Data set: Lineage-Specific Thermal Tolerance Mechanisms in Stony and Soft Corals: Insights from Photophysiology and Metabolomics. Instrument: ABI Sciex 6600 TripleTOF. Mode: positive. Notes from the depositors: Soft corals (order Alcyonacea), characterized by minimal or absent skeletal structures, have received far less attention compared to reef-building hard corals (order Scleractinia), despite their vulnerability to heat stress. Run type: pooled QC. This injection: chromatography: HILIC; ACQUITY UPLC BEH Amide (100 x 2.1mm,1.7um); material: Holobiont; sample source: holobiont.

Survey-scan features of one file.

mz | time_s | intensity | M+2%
325.078 | 167 | 1.3e6 | -
430.190 | 167 | 1.3e6 | -
358.161 | 167 | 1.2e6 | -
251.179 | 167 | 1.2e6 | -
428.243 | 167 | 1.2e6 | -
622.408 | 167 | 1.0e6 | -
410.156 | 167 | 1.0e6 | -
279.174 | 167 | 1.0e6 | -
323.124 | 167 | 9.7e5 | -
450.358 | 168 | 1.5e7 | -
113.035 | 168 | 3.8e6 | -
290.269 | 168 | 3.7e6 | -
442.389 | 168 | 3.1e6 | -
820.666 | 168 | 1.5e6 | -
387.140 | 169 | 1.3e7 | -
448.342 | 169 | 5.1e6 | -
226.134 | 169 | 4.7e6 | -
546.320 | 169 | 2.1e6 | -
595.245 | 169 | 1.9e6 | -
601.264 | 169 | 1.7e6 | -
466.373 | 169 | 1.1e6 | -
530.288 | 169 | 1.0e6 | -
313.274 | 169 | 5.9e6 | -
579.283 | 169 | 5.5e6 | -
574.326 | 169 | 4.0e6 | -
539.289 | 169 | 1.7e6 | -
620.294 | 169 | 1.7e6 | -
806.650 | 169 | 1.4e6 | -
98.060 | 169 | 9.7e5 | -
792.635 | 171 | 7.1e6 | 23
311.124 | 171 | 5.0e6 | -
426.358 | 171 | 3.6e6 | -
355.114 | 171 | 3.5e6 | -
446.327 | 171 | 2.9e6 | -
594.377 | 171 | 1.5e6 | -
684.576 | 171 | 5.9e6 | 11
414.358 | 171 | 4.6e6 | -
168.066 | 171 | 3.5e6 | -
360.178 | 171 | 2.5e6 | -
778.619 | 171 | 2.3e6 | -
140.034 | 171 | 2.1e6 | -
265.082 | 171 | 1.8e6 | -
464.214 | 171 | 1.4e6 | -
764.603 | 172 | 4.2e6 | -
424.342 | 172 | 2.7e6 | -
240.087 | 172 | 2.6e6 | -
286.092 | 172 | 2.5e6 | -
329.291 | 172 | 2.0e6 | -
636.460 | 172 | 1.6e6 | -
268.082 | 172 | 1.0e6 | -
861.668 | 172 | 9.7e5 | -
548.395 | 173 | 1.1e7 | -
279.243 | 173 | 9.6e6 | -
245.113 | 173 | 5.6e6 | -
656.546 | 173 | 4.9e6 | -
156.150 | 173 | 4.2e6 | -
71.717 | 173 | 2.2e6 | -
750.587 | 173 | 1.4e6 | -
138.043 | 173 | 1.0e7 | -
335.183 | 173 | 8.3e6 | -
159.028 | 173 | 4.6e6 | -
172.133 | 173 | 1.9e6 | -
116.071 | 173 | 1.2e6 | -
580.360 | 173 | 1.2e6 | -
159.067 | 173 | 1.2e6 | -
236.018 | 173 | 1.2e6 | -
84.081 | 173 | 1.2e6 | -
291.119 | 173 | 1.0e6 | -
119.035 | 173 | 1.0e6 | -
71.606 | 174 | 9.6e6 | -
137.040 | 174 | 5.8e6 | -
221.096 | 174 | 5.0e6 | -
348.287 | 174 | 4.7e6 | -
607.183 | 174 | 3.6e6 | 16
455.348 | 174 | 2.8e6 | -
811.669 | 174 | 2.0e6 | -
137.055 | 174 | 1.9e6 | -
71.606 | 174 | 1.8e6 | -
660.447 | 174 | 1.7e6 | -
398.326 | 174 | 1.4e6 | -
737.575 | 174 | 1.4e6 | -
110.035 | 174 | 1.3e6 | -
188.093 | 174 | 1.2e6 | -
137.035 | 174 | 1.2e6 | -
139.098 | 174 | 1.0e6 | -
472.193 | 174 | 9.7e5 | -
813.684 | 175 | 4.1e6 | 21
114.066 | 175 | 3.5e6 | -
560.359 | 175 | 2.2e6 | -
642.531 | 175 | 1.8e6 | 73
787.668 | 175 | 1.7e6 | -
642.436 | 175 | 1.2e6 | -
628.515 | 175 | 1.2e6 | -
514.411 | 175 | 1.2e6 | -
712.572 | 175 | 1.1e6 | -
200.093 | 175 | 1.1e6 | -
522.379 | 175 | 1.4e7 | 18
386.327 | 175 | 3.8e6 | -
531.375 | 175 | 2.9e6 | -
785.654 | 175 | 1.7e6 | -
